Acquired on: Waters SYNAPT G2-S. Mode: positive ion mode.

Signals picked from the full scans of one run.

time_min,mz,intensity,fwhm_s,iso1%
6.69,639.1926,5.8e3,17,-
6.69,721.5032,3.8e3,26,43
6.69,229.1547,3.5e3,29,-
6.69,226.1797,2.8e3,26,-
6.69,663.4510,2.8e3,21,-
6.69,678.4163,2.6e3,17,-
6.69,209.1537,2.4e3,26,-
6.69,429.2339,2.3e3,22,-
6.69,514.5367,2.0e3,24,-
6.69,456.3320,1.9e3,24,-
6.69,486.5014,1.6e3,74,-
6.69,371.2261,1.2e3,62,-
6.69,415.2525,1.0e3,46,-
6.69,553.2921,7.6e2,34,-
6.77,520.2680,8.3e3,21,-
6.77,319.1359,6.6e3,13,-
6.77,241.9977,6.3e3,13,-
6.77,363.1610,5.7e3,17,-
6.77,204.0331,5.3e3,13,-
6.77,264.0538,5.0e3,13,-
6.77,210.0501,4.9e3,13,-
6.77,126.0244,4.7e3,21,-
6.77,226.0238,4.6e3,13,-
6.77,149.0602,4.0e3,17,-
6.77,319.2398,3.5e3,17,-
6.77,230.0954,3.4e3,29,-
6.77,542.2523,3.2e3,21,-
6.77,248.0770,2.5e3,13,-
6.77,323.1049,2.4e3,33,-
6.77,279.1155,1.5e3,29,-
6.77,201.0495,1.5e3,17,-
6.77,209.1308,1.4e3,17,-
6.77,295.1097,1.3e3,26,-
6.77,127.0325,1.3e3,21,-
6.77,557.3222,7.8e2,24,-
6.83,141.0663,6.9e3,17,-
6.83,256.0962,6.4e3,16,-
6.83,162.0411,2.2e3,17,-
6.83,483.2187,8.5e2,87,-
6.92,281.0082,7.7e3,12,-
